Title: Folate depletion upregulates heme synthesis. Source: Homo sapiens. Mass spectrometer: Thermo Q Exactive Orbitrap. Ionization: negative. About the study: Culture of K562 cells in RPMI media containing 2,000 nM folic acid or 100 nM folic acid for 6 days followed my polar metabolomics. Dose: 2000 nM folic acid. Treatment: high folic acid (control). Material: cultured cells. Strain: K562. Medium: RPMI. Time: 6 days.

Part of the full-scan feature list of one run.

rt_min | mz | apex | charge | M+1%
9.12 | 842.170 | 1.8e5 | - | -
9.12 | 303.083 | 1.8e5 | 1 | 18
9.12 | 144.030 | 1.7e5 | - | -
9.12 | 126.019 | 1.6e5 | - | -
9.12 | 131.035 | 1.6e5 | - | -
9.12 | 276.036 | 1.5e5 | - | -
9.12 | 204.051 | 1.4e5 | - | -
9.12 | 235.046 | 1.3e5 | - | -
9.12 | 87.045 | 1.2e5 | - | -
9.12 | 339.057 | 1.2e5 | - | -
9.12 | 341.063 | 1.2e5 | - | -
9.12 | 186.040 | 1.2e5 | - | -
9.12 | 295.067 | 1.1e5 | - | -
9.12 | 385.146 | 1.1e5 | - | -
9.12 | 259.057 | 1.1e5 | - | -
9.12 | 231.014 | 9.2e4 | - | -
9.12 | 339.093 | 9.1e4 | - | -
9.12 | 258.025 | 8.6e4 | - | -
9.12 | 276.072 | 8.5e4 | - | -
9.12 | 206.067 | 8.1e4 | - | -
9.12 | 100.040 | 8.1e4 | - | -
9.14 | 325.125 | 7.4e5 | 1 | 13
9.14 | 443.121 | 8.9e4 | - | -
9.15 | 218.067 | 8.6e5 | - | -
9.15 | 217.046 | 8.0e5 | - | -
9.15 | 338.078 | 7.2e5 | - | -
9.15 | 171.030 | 2.6e5 | - | -
9.15 | 402.165 | 2.6e5 | 1 | 13
9.15 | 830.155 | 2.5e5 | - | -
9.15 | 239.019 | 1.6e5 | - | -
9.15 | 369.084 | 1.5e5 | - | -
9.15 | 200.020 | 1.3e5 | - | -
9.15 | 344.062 | 1.2e5 | - | -
9.15 | 176.056 | 1.1e5 | - | -
9.15 | 220.179 | 9.2e4 | - | -
9.15 | 283.264 | 8.4e4 | - | -
9.15 | 144.078 | 8.3e4 | - | -
9.17 | 320.062 | 1.8e5 | - | -
9.17 | 299.025 | 1.4e5 | - | -
9.19 | 109.040 | 6.6e5 | - | -
9.19 | 145.055 | 6.4e5 | - | -
9.19 | 808.174 | 4.9e5 | 1 | 39
9.19 | 316.067 | 3.0e5 | - | -
9.19 | 475.147 | 2.7e5 | 1 | 16
9.19 | 398.099 | 2.4e5 | - | -
9.19 | 123.902 | 8.7e4 | - | -
9.21 | 364.052 | 5.7e5 | - | -
9.23 | 146.059 | 7.6e5 | - | -
9.23 | 282.025 | 4.5e5 | - | -
9.23 | 125.035 | 3.9e5 | - | -
9.23 | 329.078 | 3.8e5 | 1 | 10
9.23 | 121.041 | 3.2e5 | - | -
9.23 | 101.072 | 2.9e5 | - | -
9.23 | 382.063 | 2.8e5 | - | -
9.23 | 95.980 | 1.8e5 | - | -
9.23 | 188.020 | 1.3e5 | - | -
9.23 | 247.093 | 1.1e5 | - | -
9.23 | 219.051 | 1.0e5 | - | -
9.23 | 390.049 | 1.0e5 | 1 | 9
9.23 | 183.018 | 9.4e4 | - | -
9.26 | 849.118 | 6.8e5 | 1 | 31
9.26 | 185.994 | 5.7e5 | - | -
9.26 | 354.056 | 5.7e5 | 1 | 15
9.26 | 70.029 | 3.9e5 | - | -
9.26 | 871.100 | 2.6e5 | - | -
9.26 | 114.055 | 1.7e5 | - | -
9.26 | 145.072 | 1.7e5 | - | -
9.26 | 516.089 | 1.5e5 | - | -
9.26 | 214.049 | 1.3e5 | - | -
9.26 | 557.033 | 1.0e5 | 1 | 10
9.26 | 216.015 | 8.7e4 | - | -
9.26 | 227.201 | 8.4e4 | - | -
9.26 | 312.036 | 8.3e4 | - | -
9.30 | 190.036 | 5.6e5 | - | -
9.30 | 114.023 | 4.0e5 | - | -
9.30 | 187.001 | 3.6e5 | - | -
9.30 | 370.020 | 2.1e5 | 1 | 6
9.30 | 410.973 | 1.4e5 | - | -
9.30 | 170.046 | 1.4e5 | - | -
9.30 | 199.170 | 1.3e5 | - | -
9.30 | 84.009 | 1.1e5 | - | -
9.30 | 185.975 | 9.5e4 | - | -
9.30 | 311.019 | 9.2e4 | - | -
9.30 | 126.003 | 8.6e4 | - | -
9.30 | 136.002 | 8.3e4 | - | -
9.30 | 471.105 | 8.2e4 | - | -
9.33 | 98.025 | 7.3e5 | - | -
9.33 | 597.975 | 6.5e5 | 1 | 35
9.33 | 207.986 | 6.0e5 | - | -
9.33 | 85.017 | 5.5e5 | - | -
9.33 | 70.030 | 5.3e5 | - | -
9.33 | 113.012 | 5.1e5 | 1 | 14
9.33 | 603.992 | 3.3e5 | 1 | 27
9.33 | 115.017 | 2.9e5 | - | -
9.33 | 245.971 | 2.7e5 | - | -
9.33 | 333.001 | 2.4e5 | - | -
9.33 | 330.027 | 2.1e5 | - | -
9.33 | 241.962 | 2.0e5 | - | -
9.33 | 102.020 | 2.0e5 | - | -
9.33 | 283.057 | 1.9e5 | - | -
9.33 | 355.042 | 1.7e5 | 1 | 21
9.33 | 87.028 | 1.7e5 | - | -
9.33 | 115.999 | 1.5e5 | - | -
9.33 | 249.055 | 1.5e5 | - | -
9.33 | 95.025 | 1.4e5 | - | -
9.33 | 581.998 | 1.3e5 | - | -
9.33 | 140.035 | 1.3e5 | - | -
9.33 | 268.046 | 9.9e4 | - | -
9.33 | 302.099 | 9.7e4 | - | -
9.33 | 315.062 | 9.3e4 | - | -
9.33 | 443.107 | 8.6e4 | - | -
9.33 | 535.977 | 8.4e4 | - | -
9.33 | 541.993 | 8.3e4 | - | -
9.33 | 374.054 | 8.0e4 | - | -
9.33 | 412.032 | 8.0e4 | - | -
9.37 | 114.016 | 4.6e5 | - | -
9.37 | 231.062 | 3.6e5 | - | -
9.37 | 153.028 | 2.1e5 | - | -
9.37 | 186.074 | 2.0e5 | - | -
9.37 | 132.043 | 1.2e5 | - | -
9.37 | 340.040 | 1.2e5 | - | -
9.37 | 321.130 | 1.0e5 | - | -
9.37 | 114.033 | 8.7e4 | - | -
9.37 | 356.005 | 8.4e4 | - | -
9.39 | 292.067 | 2.7e5 | - | -
9.40 | 226.036 | 7.4e5 | - | -
9.40 | 188.056 | 5.7e5 | - | -
9.40 | 161.045 | 5.5e5 | - | -
9.40 | 158.022 | 1.7e5 | - | -
9.40 | 173.045 | 1.1e5 | - | -
9.42 | 431.091 | 1.7e5 | 1 | 18
9.44 | 134.046 | 7.2e5 | - | -
9.44 | 515.070 | 5.7e5 | 1 | 17
9.44 | 217.035 | 4.6e5 | - | -
9.44 | 114.016 | 2.4e5 | - | -
9.44 | 531.033 | 1.7e5 | 1 | 21
9.44 | 303.026 | 1.0e5 | - | -
9.44 | 537.051 | 9.1e4 | - | -
9.44 | 390.068 | 8.1e4 | - | -
9.48 | 306.222 | 1.8e5 | - | -
9.48 | 74.024 | 1.8e5 | - | -
9.48 | 141.019 | 1.8e5 | - | -
9.48 | 261.073 | 1.5e5 | - | -
9.48 | 297.025 | 9.6e4 | - | -
9.48 | 227.039 | 8.6e4 | - | -
9.51 | 344.023 | 7.4e5 | 1 | 10
9.51 | 651.109 | 3.0e5 | 1 | 24
9.51 | 179.046 | 2.3e5 | - | -
9.51 | 197.057 | 2.1e5 | - | -
9.51 | 185.009 | 2.1e5 | - | -
9.51 | 287.040 | 2.1e5 | - | -
9.51 | 185.057 | 1.9e5 | - | -
9.51 | 228.099 | 1.8e5 | - | -
9.51 | 160.007 | 1.8e5 | - | -
9.51 | 175.025 | 1.7e5 | - | -
9.51 | 171.077 | 1.3e5 | - | -
9.51 | 114.056 | 1.3e5 | - | -
9.51 | 657.126 | 1.1e5 | 1 | 38
9.51 | 101.061 | 1.0e5 | - | -
9.51 | 145.014 | 9.9e4 | - | -
9.51 | 329.051 | 8.6e4 | - | -
9.53 | 274.057 | 5.1e5 | - | -
9.53 | 278.057 | 3.1e5 | - | -
9.53 | 263.041 | 1.6e5 | - | -
9.53 | 369.987 | 1.1e5 | - | -
9.55 | 288.066 | 7.9e5 | - | -
9.55 | 129.541 | 4.5e5 | - | -
9.55 | 237.545 | 4.1e5 | 2 | 16
9.55 | 135.541 | 3.9e5 | - | -
9.55 | 76.521 | 3.7e5 | - | -
9.55 | 143.046 | 3.3e5 | - | -
9.55 | 254.078 | 3.2e5 | 1 | 17
9.55 | 378.068 | 3.0e5 | 1 | 5
9.55 | 153.532 | 2.4e5 | - | -
9.55 | 177.034 | 2.4e5 | - | -
9.55 | 153.067 | 2.4e5 | - | -
9.55 | 189.040 | 1.8e5 | - | -
9.55 | 163.025 | 1.5e5 | - | -
9.55 | 262.086 | 1.4e5 | - | -
9.55 | 363.057 | 1.4e5 | - | -
9.55 | 233.030 | 1.4e5 | - | -
9.55 | 210.088 | 1.3e5 | - | -
9.55 | 141.067 | 1.3e5 | - | -
9.55 | 480.104 | 1.2e5 | - | -
9.55 | 248.973 | 8.8e4 | - | -
9.55 | 228.051 | 8.3e4 | - | -
9.58 | 157.014 | 8.1e5 | - | -
9.58 | 100.985 | 2.4e5 | - | -
9.58 | 169.014 | 2.2e5 | - | -
9.58 | 367.991 | 1.7e5 | - | -
9.58 | 289.056 | 1.5e5 | - | -
9.58 | 231.014 | 1.5e5 | - | -
9.58 | 213.040 | 1.5e5 | - | -
9.58 | 306.037 | 1.2e5 | - | -
9.58 | 270.025 | 1.1e5 | - | -
9.58 | 260.088 | 1.0e5 | - | -
9.58 | 296.041 | 9.5e4 | - | -
9.58 | 397.130 | 9.5e4 | - | -
9.58 | 213.004 | 9.2e4 | - | -
9.58 | 259.045 | 8.5e4 | - | -
